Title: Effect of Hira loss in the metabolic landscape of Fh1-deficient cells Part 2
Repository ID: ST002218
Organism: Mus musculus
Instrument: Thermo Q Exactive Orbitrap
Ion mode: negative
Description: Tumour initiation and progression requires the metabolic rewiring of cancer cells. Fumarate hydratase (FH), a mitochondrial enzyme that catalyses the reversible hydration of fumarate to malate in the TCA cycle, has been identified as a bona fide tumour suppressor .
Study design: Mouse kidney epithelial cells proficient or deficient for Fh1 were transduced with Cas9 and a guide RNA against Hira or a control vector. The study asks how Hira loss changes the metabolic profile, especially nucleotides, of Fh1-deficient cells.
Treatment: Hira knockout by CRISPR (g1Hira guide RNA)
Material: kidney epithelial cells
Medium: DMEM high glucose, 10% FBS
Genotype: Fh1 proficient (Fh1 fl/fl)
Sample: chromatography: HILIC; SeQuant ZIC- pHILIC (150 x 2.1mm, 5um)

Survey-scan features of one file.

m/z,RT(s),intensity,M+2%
112.052,885,3.6e5,-
521.984,886,5.3e5,-
80.965,886,2.6e5,-
85.030,887,4.5e5,-
543.951,887,1.1e5,-
522.987,890,7.5e4,-
96.009,892,3.2e5,-
238.911,893,1.4e5,-
286.013,893,1.3e5,-
358.870,893,8.2e4,-
260.892,895,1.4e5,-
152.927,895,1.0e5,-
252.924,895,6.9e4,-
118.952,897,1.9e5,-
111.009,898,7.2e5,-
85.030,898,4.3e5,-
134.895,898,7.2e4,-
138.020,900,9.2e5,-
225.008,901,9.3e4,-
238.898,901,7.4e4,-
180.842,901,7.1e4,-
323.146,905,1.4e5,-
209.009,905,7.8e4,-
130.087,906,1.7e5,-
117.929,906,1.4e5,-
114.934,906,7.3e4,-
112.937,907,1.0e5,-
87.009,909,4.5e5,-
85.030,909,4.4e5,-
219.165,909,1.0e5,-
191.011,909,8.9e4,-
101.057,909,6.9e4,-
84.009,910,6.8e5,-
98.025,911,7.8e5,-
73.030,911,7.8e5,-
219.187,911,1.0e5,-
287.039,915,1.3e5,-
156.067,915,1.1e5,-
406.998,915,7.1e4,-
265.057,916,4.7e5,-
385.016,916,2.1e5,-
93.019,916,1.8e5,-
241.145,916,1.4e5,-
313.186,916,1.4e5,-
243.075,916,1.3e5,-
185.091,916,8.3e4,-
115.921,916,8.0e4,-
265.045,916,7.6e4,-
194.906,918,8.7e5,-
73.030,918,7.4e5,-
285.135,918,3.5e5,-
293.176,918,2.8e5,-
238.109,918,1.3e5,-
195.051,918,1.2e5,-
87.009,919,4.2e5,-
134.047,919,2.2e5,-
336.888,919,2.0e5,-
195.906,919,1.5e5,-
80.965,923,2.6e5,-
184.061,924,8.1e4,-
96.960,925,1.7e5,-
140.072,925,1.5e5,-
98.025,926,7.1e5,-
87.009,926,4.0e5,-
111.009,928,4.9e5,-
112.937,933,3.8e5,-
131.083,935,2.9e5,-
219.165,935,9.5e4,-
75.009,937,4.1e5,-
196.976,937,1.8e5,-
78.959,938,2.3e5,-
413.023,939,9.9e4,-
467.176,940,8.5e4,-
178.060,940,8.0e4,-
131.083,942,5.9e5,-
195.086,942,4.3e5,-
293.064,942,3.8e5,-
271.082,942,3.3e5,-
391.041,942,1.6e5,-
369.198,942,1.4e5,-
347.216,942,1.1e5,-
384.193,942,1.1e5,-
445.193,942,1.1e5,-
369.059,942,8.5e4,-
156.078,942,7.3e4,-
315.046,943,1.7e5,-
235.079,943,1.3e5,-
174.102,943,9.9e4,-
98.025,944,6.9e5,-
73.030,944,6.6e5,-
89.025,945,9.0e5,-
169.066,951,9.0e4,-
73.030,956,7.5e5,-
85.030,956,4.4e5,-
89.025,957,9.2e5,-
84.009,958,5.8e5,-
87.009,958,4.2e5,-
80.965,958,2.8e5,-
98.025,959,7.1e5,-
78.919,961,1.7e5,-
